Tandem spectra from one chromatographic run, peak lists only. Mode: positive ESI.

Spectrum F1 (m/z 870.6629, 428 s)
Dominant (above 30% of base peak): 812.6089
Intermediate (5-30%): 870.6501; 184.0728

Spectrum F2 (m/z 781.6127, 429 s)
Dominant (above 30% of base peak): 781.6105
Intermediate (5-30%): 722.5415; 598.5506
Minor (below 5%): 184.0724; 762.5918; 492.3326; 759.6447; 579.5405; 576.5734

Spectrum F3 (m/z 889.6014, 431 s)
Dominant (above 30% of base peak): 799.5070; 219.1724; 889.5966
Intermediate (5-30%): 742.4443; 743.4341; 686.3759; 362.1640; 363.1806; 163.1113; 799.5624; 798.4783; 743.4622; 307.1208; 524.2936; 581.3344
Minor (below 5%): 469.2066; 630.2953; 525.2776; 524.2733; 829.4707; 564.3296; 807.6265; 782.5046; 798.4997; 687.3886; 525.3079; 798.5235; 564.3502

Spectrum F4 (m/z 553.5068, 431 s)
Dominant (above 30% of base peak): 535.5245; 265.2714; 264.2675
Intermediate (5-30%): 534.5225; 517.5131; 282.2768; 283.2802; 252.2672
Minor (below 5%): 253.2718; 505.5148; 516.5096

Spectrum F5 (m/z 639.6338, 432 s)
Dominant (above 30% of base peak): 622.3099; 639.6361
Intermediate (5-30%): 88.1134; 510.1880; 566.2531; 509.1798; 453.1357; 534.5269
Minor (below 5%): 223.0487; 534.5132

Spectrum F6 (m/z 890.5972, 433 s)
Dominant (above 30% of base peak): 890.5904; 800.5192; 789.6172; 219.1711
Intermediate (5-30%): 184.0752; 800.5031; 788.5964; 789.5912; 744.4857; 525.2631; 522.2787; 220.1809; 383.1686; 364.1685; 582.3555; 362.1795; 788.6221; 772.6425
Minor (below 5%): 307.1190; 163.1103

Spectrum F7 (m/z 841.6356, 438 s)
Dominant (above 30% of base peak): 841.6375
Intermediate (5-30%): 184.0720; 185.0760
Minor (below 5%): 186.0779; 781.4790; 124.9973; 511.2685; 783.5824; 783.5516

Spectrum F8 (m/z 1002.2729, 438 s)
Dominant (above 30% of base peak): 1002.2753
Intermediate (5-30%): 373.1037; 431.0854; 356.0685; 447.1210; 967.2724; 358.0655
Minor (below 5%): 429.0783; 341.0136; 372.0986; 371.0948; 281.0457; 371.1134; 967.2247; 449.1072; 357.0708; 430.0925; 283.0517; 433.0792; 418.0285; 355.0780; 355.0619; 375.0929; 299.0596; 448.1092; 505.0949; 360.0299; 445.1041

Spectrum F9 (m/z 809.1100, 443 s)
Dominant (above 30% of base peak): 184.0720; 749.5561; 788.6123
Intermediate (5-30%): 625.5522; 625.5706; 789.5977; 580.5342; 749.5051; 786.5806; 748.5460; 783.6207; 624.5738; 667.5692; 146.9792; 625.5107; 721.5471; 625.5906; 791.6354; 785.6507; 667.5963; 603.5957
Minor (below 5%): 510.3942; 793.6797; 805.9631; 788.5768; 639.5595; 625.6025; 585.5805

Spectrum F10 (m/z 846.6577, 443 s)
Dominant (above 30% of base peak): 788.6072; 184.0723
Intermediate (5-30%): 829.2872
Minor (below 5%): 759.5560

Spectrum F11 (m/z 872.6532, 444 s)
Dominant (above 30% of base peak): 872.6484; 814.6287
Intermediate (5-30%): 184.0728; 219.1742; 785.5302; 855.5934
Minor (below 5%): 785.6580; 220.1780; 439.2702; 813.5734; 799.5365

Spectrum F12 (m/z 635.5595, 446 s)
Dominant (above 30% of base peak): 600.5046; 618.5144
Intermediate (5-30%): 338.2823; 339.2906; 337.2773; 340.2865; 262.2330; 599.4984; 336.2610; 617.5219
Minor (below 5%): 526.4700; 261.2216; 261.2398; 95.0868; 340.3112; 335.2557

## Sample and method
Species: Homo sapiens
Time: visit 1
Material: plasma
Clinical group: metabolic syndrome
Title: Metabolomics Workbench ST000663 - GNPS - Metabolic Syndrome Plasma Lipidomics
